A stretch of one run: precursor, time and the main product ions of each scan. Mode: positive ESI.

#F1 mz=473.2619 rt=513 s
high (>30%): m/z 195.036 / 237.084 / 279.093 / 473.267
mid (5-30%): m/z 59.063 / 116.964 / 413.298
low (<5%): m/z 200.058 / 390.973 / 412.948 / 413.039

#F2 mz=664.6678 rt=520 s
high (>30%): m/z 664.674
mid (5-30%): m/z 59.063 / 608.396 / 629.542 / 646.640 / 647.538 / 647.558 / 647.685
low (<5%): m/z 278.282 / 279.288 / 495.269 / 496.269 / 552.339 / 606.616

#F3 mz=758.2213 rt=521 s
high (>30%): m/z 758.224
mid (5-30%): m/z 184.074 / 281.050 / 341.018 / 415.033 / 429.088 / 503.111
low (<5%): m/z 147.067 / 221.084 / 299.062 / 326.966 / 355.069 / 359.024 / 496.333

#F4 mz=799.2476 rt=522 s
high (>30%): m/z 217.019 / 411.048 / 605.078 / 799.248
mid (5-30%): m/z 587.057
low (<5%): m/z 59.063 / 184.073 / 393.034 / 781.069 / 781.096

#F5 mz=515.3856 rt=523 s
high (>30%): m/z 515.380
mid (5-30%): m/z 59.062 / 195.036 / 217.017 / 237.082 / 392.986 / 454.979 / 455.218 / 498.469
low (<5%): m/z 239.000 / 352.870 / 455.012 / 457.105

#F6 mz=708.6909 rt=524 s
high (>30%): m/z 667.331 / 708.697
mid (5-30%): m/z 59.063 / 495.263 / 551.334 / 607.385 / 649.545 / 650.642 / 663.451 / 667.230 / 691.484
low (<5%): m/z 439.231 / 551.307 / 645.628

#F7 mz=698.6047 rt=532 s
high (>30%): m/z 369.352 / 698.612
mid (5-30%): m/z 370.355 / 371.360 / 663.567 / 681.573
low (<5%): m/z 59.063 / 147.116 / 161.132 / 295.224 / 312.223 / 563.480 / 645.561 / 680.655

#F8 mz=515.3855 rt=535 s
high (>30%): m/z 515.386
mid (5-30%): m/z 59.063 / 195.041 / 237.079 / 454.977 / 457.105 / 498.458
low (<5%): m/z 116.968 / 213.110 / 239.009 / 259.071 / 321.241 / 416.215 / 498.439

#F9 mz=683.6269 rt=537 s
high (>30%): m/z 59.063 / 383.314 / 384.318 / 385.342 / 386.354 / 409.328 / 410.336 / 578.528 / 620.643 / 623.329 / 638.654 / 665.669 / 666.457
mid (5-30%): m/z 620.619

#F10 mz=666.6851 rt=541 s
high (>30%): m/z 666.685
mid (5-30%): m/z 59.063 / 369.353 / 631.571 / 648.629
low (<5%): m/z 311.296 / 313.286 / 608.617 / 630.605 / 631.395 / 648.665 / 649.313 / 649.537 / 649.620

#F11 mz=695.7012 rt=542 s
high (>30%): m/z 580.536 / 632.634
mid (5-30%): m/z 264.269 / 614.620 / 650.653
low (<5%): m/z 282.278 / 368.402 / 407.252 / 408.257 / 578.693 / 660.596 / 677.687 / 678.474 / 678.626

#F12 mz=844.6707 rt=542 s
high (>30%): m/z 195.035 / 844.679
mid (5-30%): m/z 184.072 / 632.636 / 786.596
low (<5%): m/z 116.968 / 185.073 / 237.081 / 650.652 / 672.624 / 749.449 / 782.546 / 785.547 / 826.708

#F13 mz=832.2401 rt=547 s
high (>30%): m/z 832.240
mid (5-30%): m/z 281.050 / 355.071 / 429.090
low (<5%): m/z 184.071 / 221.084 / 295.104 / 341.018 / 415.038 / 503.105 / 577.117 / 649.514 / 773.509 / 815.223

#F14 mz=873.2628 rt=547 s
high (>30%): m/z 873.268
mid (5-30%): m/z 59.063 / 184.072 / 195.038 / 815.694
low (<5%): m/z 603.539 / 775.249 / 780.553 / 815.730

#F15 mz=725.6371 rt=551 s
high (>30%): m/z 725.640
mid (5-30%): m/z 59.063
low (<5%): m/z 195.034 / 425.316 / 531.272 / 542.491 / 628.477 / 628.520 / 666.483 / 667.258 / 690.439 / 690.487 / 708.503 / 708.599

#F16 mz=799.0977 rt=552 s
high (>30%): m/z 217.018 / 411.047 / 605.075
mid (5-30%): m/z 587.056 / 780.719 / 799.104
low (<5%): m/z 184.071 / 262.253 / 393.039 / 494.492 / 500.485 / 781.083 / 781.698

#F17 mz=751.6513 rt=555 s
high (>30%): m/z 710.380 / 751.650
mid (5-30%): m/z 59.063
low (<5%): m/z 195.034 / 328.279 / 365.151 / 664.661 / 691.483 / 692.502 / 708.094 / 713.401 / 734.534 / 734.558 / 734.600

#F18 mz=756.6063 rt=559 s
high (>30%): m/z 696.584 / 756.603
mid (5-30%): m/z 337.243 / 355.249
low (<5%): m/z 100.112 / 184.072 / 360.356 / 397.284 / 397.301 / 416.308 / 636.544 / 696.853 / 714.614 / 752.597

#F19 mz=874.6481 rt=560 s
high (>30%): m/z 217.018 / 680.619 / 874.648
low (<5%): m/z 195.035 / 577.502

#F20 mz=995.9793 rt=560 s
high (>30%): m/z 338.343 / 640.624
mid (5-30%): m/z 337.110 / 338.191 / 360.351 / 995.981
low (<5%): m/z 195.039 / 321.304 / 338.144 / 338.257 / 680.617 / 681.640 / 891.651 / 978.913

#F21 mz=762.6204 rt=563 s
high (>30%): m/z 680.620
mid (5-30%): m/z 184.074 / 463.377 / 465.394 / 467.409 / 491.410 / 517.424 / 519.440 / 545.458 / 573.487 / 601.516 / 702.602 / 745.630
low (<5%): m/z 547.474

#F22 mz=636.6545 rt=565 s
high (>30%): m/z 268.301 / 618.655
mid (5-30%): m/z 286.311 / 368.389 / 601.523
low (<5%): m/z 339.288 / 556.449 / 562.602 / 601.622 / 619.605 / 619.633

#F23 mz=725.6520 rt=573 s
high (>30%): m/z 725.653
mid (5-30%): m/z 59.062 / 542.486 / 666.479 / 666.509 / 684.225 / 707.704
low (<5%): m/z 667.224 / 707.735

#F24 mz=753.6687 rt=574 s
high (>30%): m/z 753.669
mid (5-30%): m/z 59.062

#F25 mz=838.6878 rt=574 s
high (>30%): m/z 838.683
mid (5-30%): m/z 517.414 / 599.500 / 761.514 / 773.542 / 779.638 / 780.547 / 791.546 / 820.748 / 821.650
low (<5%): m/z 551.501 / 565.486 / 601.518 / 821.693

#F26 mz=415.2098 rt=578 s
high (>30%): m/z 119.085 / 415.215
mid (5-30%): m/z 59.061 / 221.090 / 295.192 / 354.938 / 398.244 / 398.313

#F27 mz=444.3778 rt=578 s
high (>30%): m/z 59.063 / 427.300 / 427.375 / 444.378
mid (5-30%): m/z 347.323 / 384.230 / 427.350
low (<5%): m/z 185.110

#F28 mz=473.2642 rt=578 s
high (>30%): m/z 195.034 / 237.084 / 473.265
mid (5-30%): m/z 59.062 / 116.966 / 279.094
low (<5%): m/z 134.971 / 195.142 / 285.987

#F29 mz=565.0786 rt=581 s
high (>30%): m/z 371.054
mid (5-30%): m/z 195.035 / 310.993 / 329.008 / 565.077
low (<5%): m/z 116.969 / 192.896 / 226.904 / 268.945 / 353.042 / 528.883

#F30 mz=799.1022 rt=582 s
high (>30%): m/z 217.018 / 411.047
mid (5-30%): m/z 605.076 / 799.101
low (<5%): m/z 393.025 / 573.483 / 587.054 / 587.086 / 603.141 / 796.512

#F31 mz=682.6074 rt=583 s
high (>30%): m/z 369.352
mid (5-30%): m/z 297.241 / 552.334 / 609.386 / 664.639 / 665.444 / 665.476 / 665.585
low (<5%): m/z 123.122 / 161.136 / 175.152 / 233.225 / 665.601 / 665.644

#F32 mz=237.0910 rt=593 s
high (>30%): m/z 116.969 / 195.037
mid (5-30%): m/z 88.938 / 134.979
low (<5%): m/z 92.934 / 98.976 / 114.953 / 152.992

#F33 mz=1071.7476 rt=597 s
high (>30%): m/z 195.035 / 1071.759
mid (5-30%): m/z 116.968
low (<5%): m/z 152.990 / 823.680 / 849.704 / 877.679 / 899.713 / 900.718 / 967.644 / 1011.627

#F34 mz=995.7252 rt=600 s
high (>30%): m/z 195.036 / 995.721
mid (5-30%): m/z 116.968 / 648.496 / 649.520 / 650.521 / 845.725
low (<5%): m/z 647.494 / 648.528 / 674.520 / 801.633 / 849.676 / 875.710 / 951.630

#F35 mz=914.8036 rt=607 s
high (>30%): m/z 603.533
mid (5-30%): m/z 599.502 / 601.520 / 605.551 / 897.749
low (<5%): m/z 59.064 / 339.291 / 577.516 / 597.491 / 613.489 / 615.496 / 879.741

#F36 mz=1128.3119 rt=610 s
high (>30%): m/z 1128.312
mid (5-30%): m/z 355.071 / 429.088
low (<5%): m/z 221.083 / 281.053 / 295.104 / 299.065 / 341.018 / 369.118 / 415.034 / 489.055 / 503.106 / 577.118 / 1111.287

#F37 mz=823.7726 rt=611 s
high (>30%): m/z 521.454 / 522.457 / 523.462 / 524.469 / 525.478 / 526.481 / 548.475 / 549.478 / 550.481 / 551.493 / 552.495 / 576.504 / 577.508 / 578.513

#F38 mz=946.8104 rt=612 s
high (>30%): m/z 601.517 / 625.517 / 647.500 / 929.754
mid (5-30%): m/z 203.179 / 269.227 / 287.236 / 339.288 / 599.500 / 623.501 / 649.517
low (<5%): m/z 311.238 / 337.273 / 627.531

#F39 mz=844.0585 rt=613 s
high (>30%): m/z 233.188 / 577.514 / 599.502 / 632.002
mid (5-30%): m/z 786.595 / 826.781

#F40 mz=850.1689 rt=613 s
high (>30%): m/z 549.483 / 550.487 / 551.495 / 552.499 / 575.493 / 576.499 / 577.511 / 578.514 / 603.528 / 604.531 / 832.739
mid (5-30%): m/z 548.475 / 574.492 / 602.518

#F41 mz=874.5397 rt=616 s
high (>30%): m/z 575.499 / 576.505 / 577.509 / 600.506 / 601.510 / 857.749
mid (5-30%): m/z 573.487 / 574.491 / 578.521 / 579.524 / 599.503 / 602.522 / 603.525 / 856.745

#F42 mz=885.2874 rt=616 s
high (>30%): m/z 580.828 / 866.832 / 877.720 / 885.287
mid (5-30%): m/z 264.270 / 563.507 / 564.508 / 581.831 / 586.593 / 587.501 / 597.485 / 612.880 / 613.893 / 867.823

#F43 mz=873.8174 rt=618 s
high (>30%): m/z 573.487 / 574.491 / 575.501 / 576.504 / 578.522 / 599.502 / 600.505 / 602.521 / 856.745
mid (5-30%): m/z 263.237 / 577.518 / 601.519 / 838.735 / 870.962

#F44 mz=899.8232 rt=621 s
high (>30%): m/z 599.502 / 600.506 / 601.518 / 602.520 / 604.537 / 882.761
mid (5-30%): m/z 575.502 / 576.506 / 603.535 / 625.518 / 626.522 / 864.749
low (<5%): m/z 598.489 / 896.894

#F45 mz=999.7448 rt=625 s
high (>30%): m/z 195.036 / 999.760
mid (5-30%): m/z 116.967 / 143.117 / 575.499 / 577.526 / 601.506 / 601.535 / 849.771 / 922.671 / 939.749 / 982.649 / 982.695
low (<5%): m/z 652.532

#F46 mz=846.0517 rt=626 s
high (>30%): m/z 523.468 / 549.489 / 577.516
mid (5-30%): m/z 546.563 / 548.581 / 549.462 / 549.506 / 551.502 / 600.503 / 605.540 / 787.606 / 828.802 / 828.831
low (<5%): m/z 546.538

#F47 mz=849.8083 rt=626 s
high (>30%): m/z 549.488 / 550.491 / 551.503 / 552.506 / 575.503 / 576.505 / 578.521
mid (5-30%): m/z 577.518 / 603.534 / 604.538 / 832.743
low (<5%): m/z 239.237 / 313.275 / 847.034

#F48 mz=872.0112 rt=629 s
high (>30%): m/z 572.577 / 573.490 / 574.506 / 574.582 / 575.500 / 576.495 / 577.512 / 599.507 / 854.816
mid (5-30%): m/z 369.360 / 600.596 / 600.625 / 601.519 / 618.000

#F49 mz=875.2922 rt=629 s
high (>30%): m/z 575.502 / 576.507 / 577.517 / 578.522 / 601.518 / 602.523
mid (5-30%): m/z 603.534 / 857.758 / 858.762
low (<5%): m/z 263.238 / 265.253 / 313.274 / 339.290 / 604.537

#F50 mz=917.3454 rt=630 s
high (>30%): m/z 612.885 / 613.892 / 917.344
mid (5-30%): m/z 611.880 / 614.894
low (<5%): m/z 610.899 / 914.399

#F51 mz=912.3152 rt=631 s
high (>30%): m/z 912.313
mid (5-30%): m/z 591.532 / 607.854 / 608.861 / 609.864 / 610.872 / 611.879 / 612.886 / 894.863
low (<5%): m/z 264.268 / 613.522 / 613.889 / 614.621 / 895.780

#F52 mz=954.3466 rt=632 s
high (>30%): m/z 954.339
mid (5-30%): m/z 59.064 / 604.524 / 605.538 / 606.540 / 652.528 / 655.549 / 760.571 / 760.601 / 847.528 / 919.822 / 919.874 / 937.865
low (<5%): m/z 937.814

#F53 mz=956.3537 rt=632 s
high (>30%): m/z 956.358
low (<5%): m/z 59.062 / 74.099 / 100.113 / 603.533 / 608.567 / 629.546 / 649.522 / 656.563 / 762.593 / 938.815 / 938.878 / 939.860 / 953.310

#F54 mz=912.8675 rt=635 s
high (>30%): m/z 591.533 / 632.633 / 894.858
mid (5-30%): m/z 264.268 / 565.518 / 599.502 / 609.869 / 610.876 / 613.521 / 614.625 / 615.532 / 625.519 / 630.617 / 895.771

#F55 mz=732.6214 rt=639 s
high (>30%): m/z 59.063
mid (5-30%): m/z 60.065 / 184.075 / 369.355
low (<5%): m/z 59.084 / 195.032 / 369.346 / 401.057 / 458.347 / 559.070

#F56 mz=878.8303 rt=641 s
high (>30%): m/z 577.518 / 578.522 / 579.525 / 604.538 / 605.542
mid (5-30%): m/z 576.506 / 580.536 / 581.541 / 603.535 / 861.780
low (<5%): m/z 265.253 / 575.503 / 607.556 / 875.986

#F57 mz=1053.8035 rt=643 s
high (>30%): m/z 195.035 / 1053.804
mid (5-30%): m/z 601.519 / 603.536 / 605.555
low (<5%): m/z 116.968 / 265.259 / 339.294 / 575.496 / 577.520 / 629.560 / 902.848

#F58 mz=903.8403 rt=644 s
high (>30%): m/z 602.523 / 603.535 / 604.538
mid (5-30%): m/z 601.517 / 605.550 / 606.554 / 886.794
low (<5%): m/z 265.253 / 576.505 / 577.518 / 578.522 / 629.552 / 630.552 / 900.917

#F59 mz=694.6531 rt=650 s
high (>30%): m/z 369.351 / 370.355 / 371.358
mid (5-30%): m/z 579.532
low (<5%): m/z 135.117 / 147.116 / 148.120 / 149.132 / 161.132 / 162.136 / 243.211 / 244.214 / 260.245 / 677.614

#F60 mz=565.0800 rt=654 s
high (>30%): m/z 371.055
mid (5-30%): m/z 195.036 / 310.998 / 329.007 / 565.076
low (<5%): m/z 116.970 / 134.982 / 268.945 / 353.044

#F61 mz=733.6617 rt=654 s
high (>30%): m/z 733.653
mid (5-30%): m/z 59.063 / 369.352
low (<5%): m/z 89.061 / 147.124 / 175.148 / 184.073 / 195.032 / 195.046 / 215.185 / 369.376 / 412.412

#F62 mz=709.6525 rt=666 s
high (>30%): m/z 59.063 / 709.659
mid (5-30%): m/z 195.035 / 473.268 / 668.246 / 691.435
low (<5%): m/z 237.077 / 253.091 / 412.395 / 594.499 / 674.434 / 691.722 / 692.521 / 692.690

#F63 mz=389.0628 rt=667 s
high (>30%): m/z 195.036
mid (5-30%): m/z 116.969 / 371.054 / 389.065
low (<5%): m/z 134.979 / 152.989 / 329.007

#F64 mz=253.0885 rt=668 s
high (>30%): m/z 59.063 / 116.968 / 195.036
mid (5-30%): m/z 253.089
low (<5%): m/z 88.937 / 114.954 / 134.978 / 152.989

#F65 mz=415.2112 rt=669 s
high (>30%): m/z 119.085 / 415.206
mid (5-30%): m/z 195.036 / 232.986 / 295.021 / 295.127 / 295.198 / 398.401
low (<5%): m/z 59.062 / 116.972 / 135.080

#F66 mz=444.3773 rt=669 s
high (>30%): m/z 59.062 / 427.317 / 444.379
mid (5-30%): m/z 195.037 / 250.167 / 315.182 / 409.169 / 409.364 / 427.357 / 427.377
low (<5%): m/z 57.074 / 203.131 / 209.120 / 250.189

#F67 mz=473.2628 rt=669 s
high (>30%): m/z 195.036 / 237.082 / 473.264
mid (5-30%): m/z 59.063 / 116.968 / 279.094
low (<5%): m/z 134.978 / 152.986 / 195.823 / 373.182 / 415.230

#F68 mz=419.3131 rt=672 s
high (>30%): m/z 149.022 / 275.167 / 419.312
mid (5-30%): m/z 59.063 / 71.088 / 85.104 / 116.967 / 195.039 / 293.171 / 314.991 / 359.063 / 384.329 / 402.201 / 402.347

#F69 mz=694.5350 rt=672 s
high (>30%): m/z 579.533
mid (5-30%): m/z 369.350 / 659.453 / 694.544
low (<5%): m/z 253.255 / 308.227 / 327.304 / 370.350 / 395.365 / 615.242 / 631.326 / 659.351 / 676.695 / 677.461

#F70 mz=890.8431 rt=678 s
high (>30%): m/z 591.566 / 617.586 / 890.835
mid (5-30%): m/z 575.507 / 589.556 / 593.585 / 603.535 / 619.598 / 645.625 / 873.824
low (<5%): m/z 369.350 / 605.536 / 619.570 / 808.575

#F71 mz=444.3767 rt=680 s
high (>30%): m/z 59.063 / 444.380
mid (5-30%): m/z 185.117 / 217.019 / 250.176 / 347.317 / 384.210 / 427.311 / 427.374
low (<5%): m/z 233.195 / 385.220 / 403.159 / 409.268 / 409.321

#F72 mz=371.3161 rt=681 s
high (>30%): m/z 116.966 / 195.035 / 329.006
mid (5-30%): m/z 59.062 / 129.055 / 162.136 / 163.145 / 176.152 / 268.262 / 268.957 / 310.982 / 311.000 / 353.061 / 354.380

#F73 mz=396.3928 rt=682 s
high (>30%): m/z 59.062 / 149.022 / 379.250 / 396.392
mid (5-30%): m/z 101.060 / 113.144 / 195.036 / 217.141 / 261.148 / 351.222 / 378.280 / 379.319 / 379.358
low (<5%): m/z 250.184

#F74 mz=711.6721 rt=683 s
high (>30%): m/z 59.063 / 676.428 / 694.498 / 711.682
mid (5-30%): m/z 217.017 / 369.352 / 517.466 / 592.377 / 622.419 / 658.424 / 693.704
low (<5%): m/z 61.067 / 676.449 / 694.452

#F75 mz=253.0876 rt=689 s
high (>30%): m/z 59.063 / 116.968 / 195.036
mid (5-30%): m/z 134.979 / 253.089
low (<5%): m/z 88.937 / 114.952 / 152.989

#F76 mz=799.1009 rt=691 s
high (>30%): m/z 217.018 / 411.046
mid (5-30%): m/z 587.060 / 605.074 / 799.098
low (<5%): m/z 393.034 / 409.729

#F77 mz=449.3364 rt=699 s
high (>30%): m/z 59.063 / 449.341
mid (5-30%): m/z 116.967 / 195.035 / 196.040 / 255.091 / 414.293
low (<5%): m/z 232.990 / 239.003 / 254.978 / 255.063 / 255.119 / 389.001 / 391.073

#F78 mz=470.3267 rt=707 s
high (>30%): m/z 453.306 / 470.333
mid (5-30%): m/z 87.045 / 175.134 / 388.204 / 407.221
low (<5%): m/z 59.051 / 117.091 / 203.129 / 217.014 / 233.175 / 411.043 / 425.326 / 453.348

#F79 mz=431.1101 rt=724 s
high (>30%): m/z 195.036 / 237.083
mid (5-30%): m/z 116.968 / 431.111
low (<5%): m/z 134.978 / 152.990

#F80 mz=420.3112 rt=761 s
high (>30%): m/z 129.018 / 139.003 / 157.013 / 185.080 / 259.154 / 325.040 / 329.159 / 361.221 / 403.233 / 420.310
mid (5-30%): m/z 217.034 / 273.097 / 313.004 / 385.346

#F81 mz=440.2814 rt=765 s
high (>30%): m/z 440.287
mid (5-30%): m/z 59.052 / 87.046 / 101.061 / 115.075 / 203.129 / 231.159 / 289.206 / 347.242 / 354.249 / 382.221 / 405.283 / 423.262 / 423.314

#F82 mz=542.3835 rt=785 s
high (>30%): m/z 542.383
mid (5-30%): m/z 101.060 / 225.008 / 507.332 / 525.355
low (<5%): m/z 195.037 / 217.144 / 243.022 / 253.032 / 275.185 / 422.184 / 438.196 / 482.140 / 525.485

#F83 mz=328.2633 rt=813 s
high (>30%): m/z 310.976 / 328.265
mid (5-30%): m/z 75.028 / 116.966 / 117.074 / 195.035 / 216.032 / 231.178 / 275.194 / 283.177 / 286.221 / 293.213 / 311.249 / 311.290

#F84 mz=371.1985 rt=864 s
high (>30%): m/z 116.968 / 195.036 / 310.996
mid (5-30%): m/z 59.063 / 268.263 / 268.951 / 329.006 / 353.048 / 371.197
low (<5%): m/z 134.979 / 184.856 / 208.871 / 288.947 / 293.004

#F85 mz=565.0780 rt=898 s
high (>30%): m/z 371.054
mid (5-30%): m/z 195.036 / 310.996 / 329.007 / 565.084
low (<5%): m/z 116.968 / 268.952 / 295.005 / 353.042

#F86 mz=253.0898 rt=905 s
high (>30%): m/z 59.063 / 116.969 / 195.036
mid (5-30%): m/z 134.979 / 253.090
low (<5%): m/z 88.937 / 114.952 / 152.989

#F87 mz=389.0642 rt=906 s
high (>30%): m/z 195.036
mid (5-30%): m/z 116.968 / 371.055 / 389.063
low (<5%): m/z 134.979 / 152.989 / 329.007

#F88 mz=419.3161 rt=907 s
high (>30%): m/z 149.023 / 314.981 / 419.311
mid (5-30%): m/z 71.087 / 85.103 / 127.150 / 195.036 / 217.016 / 237.083 / 258.994 / 293.181 / 358.944 / 384.250 / 384.327

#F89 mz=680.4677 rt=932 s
high (>30%): m/z 663.452
mid (5-30%): m/z 495.265 / 551.327 / 607.392 / 680.477
low (<5%): m/z 439.201

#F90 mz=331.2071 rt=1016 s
high (>30%): m/z 331.210
mid (5-30%): m/z 91.054 / 92.058 / 149.023 / 150.026 / 314.147 / 314.193
low (<5%): m/z 170.830 / 205.086 / 206.091 / 210.986 / 228.883 / 273.010 / 296.193

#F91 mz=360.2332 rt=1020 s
high (>30%): m/z 163.074
mid (5-30%): m/z 85.029 / 105.034 / 127.039 / 145.049 / 249.185 / 318.969 / 324.216 / 325.112 / 342.228 / 343.106 / 343.153 / 360.238
low (<5%): m/z 306.201

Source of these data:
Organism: Homo sapiens
Material: serum
Clinical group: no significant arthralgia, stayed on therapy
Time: baseline
Treatment: before aromatase inhibitor therapy
Method: positive mode
Title: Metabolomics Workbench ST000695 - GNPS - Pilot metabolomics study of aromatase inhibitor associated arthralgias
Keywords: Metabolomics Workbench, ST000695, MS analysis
